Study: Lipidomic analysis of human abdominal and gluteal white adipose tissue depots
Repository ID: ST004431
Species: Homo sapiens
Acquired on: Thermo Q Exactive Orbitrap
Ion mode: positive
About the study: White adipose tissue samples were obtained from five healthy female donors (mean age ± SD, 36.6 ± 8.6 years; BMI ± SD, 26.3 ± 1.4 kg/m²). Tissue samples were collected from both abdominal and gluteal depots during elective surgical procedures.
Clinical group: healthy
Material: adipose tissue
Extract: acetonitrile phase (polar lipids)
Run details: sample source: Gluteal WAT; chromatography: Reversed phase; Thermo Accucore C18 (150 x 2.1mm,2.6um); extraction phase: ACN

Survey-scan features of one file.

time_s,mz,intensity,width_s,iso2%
667,488.3594,1.1e5,365,-
670,773.0801,4.7e5,11,-
670,760.6995,4.7e5,16,-
670,550.2180,4.4e5,13,-
670,787.0700,3.1e5,16,-
670,760.7192,2.7e5,13,-
670,760.4334,2.7e5,8,-
670,759.9121,2.2e5,11,-
670,283.2637,2.0e5,1704,-
670,1175.3645,1.7e5,11,-
670,598.5052,1.7e5,21,-
670,935.5295,1.7e5,29,-
670,1054.5197,1.4e5,16,-
672,634.5415,4.6e5,21,-
672,820.5814,4.1e5,16,-
672,639.4969,3.4e5,18,-
672,817.0623,3.3e5,11,-
672,986.5284,3.2e5,19,-
672,1162.8605,3.1e5,11,-
672,880.5363,2.7e5,16,-
672,902.5188,2.6e5,16,-
672,908.5157,2.1e5,13,-
672,593.4427,1.8e5,128,-
675,759.0738,5.6e5,11,-
675,783.6361,4.2e5,32,-
675,795.0688,4.1e5,16,-
675,917.5615,2.8e5,16,-
675,976.4999,1.7e5,11,-
675,822.0905,1.4e5,26,-
675,968.5582,1.4e5,18,-
675,460.3643,1.3e5,1295,-
675,288.2539,1.0e5,1351,-
678,774.5405,4.9e5,13,-
678,858.5996,3.7e5,29,-
678,996.7529,2.3e5,16,-
678,273.2623,1.3e5,451,-
678,376.3064,1.3e5,351,-
678,890.7829,9.5e4,21,-
680,758.6022,5.6e5,21,-
680,970.7361,2.8e5,26,-
680,797.5288,1.5e5,24,-
680,343.1316,1.2e5,10,-
680,330.2641,9.7e4,18,-
683,770.5101,4.8e5,13,-
683,821.5822,3.9e5,29,-
683,831.6326,1.4e5,24,-
686,804.5844,2.2e5,21,-
686,615.4571,1.7e5,85,-
686,577.4452,1.7e5,42,-
688,762.5028,4.3e5,13,-
688,781.0861,2.6e5,13,-
688,736.5259,2.5e5,11,-
688,928.5328,2.3e5,13,-
688,613.4805,1.7e5,13,-
688,608.5251,1.7e5,11,-
688,847.5938,1.1e5,13,-
691,706.5744,6.0e5,18,-
691,688.5271,3.3e5,16,-
691,365.2778,2.3e5,69,-
691,906.5516,1.9e5,16,-
691,577.5185,1.9e5,13,-
691,864.5743,1.0e5,11,-
691,285.2428,9.1e4,131,-
691,371.3272,8.8e4,48,-
693,786.6993,5.3e5,18,-
693,880.5065,3.9e5,13,-
693,822.6330,3.9e5,18,-
693,786.7198,2.5e5,16,-
693,948.4915,2.1e5,13,-
693,1012.5419,1.9e5,18,-
693,627.5370,1.8e5,13,-
693,550.6293,1.7e5,26,-
693,872.7681,1.4e5,42,-
693,655.3370,1.4e5,368,-
693,838.5622,1.3e5,16,-
696,846.7539,1.6e5,21,-
696,550.4175,1.4e5,120,-
699,838.6319,4.9e5,24,-
699,686.5585,2.0e5,21,-
699,392.2659,1.7e5,150,-
699,465.3624,1.2e5,344,-
699,682.3651,1.2e5,118,-
699,389.2544,1.1e5,21,-
699,454.2935,1.1e5,1271,-
701,745.6237,3.2e5,11,-
701,537.3569,1.1e5,118,-
701,255.1597,9.4e4,1250,-
701,824.7679,9.3e4,11,-
704,796.5259,3.2e5,13,-
704,575.4664,1.0e5,21,-
704,388.3424,8.2e4,19,-
707,586.5043,1.5e5,16,-
707,858.6020,1.1e5,11,-
707,565.3891,9.2e4,35,-
709,844.6077,3.4e5,13,-
709,856.5077,3.0e5,16,-
709,924.4943,1.8e5,19,-
709,822.5977,1.8e5,16,-
709,659.2877,1.5e5,128,-
709,846.4757,1.2e5,11,-
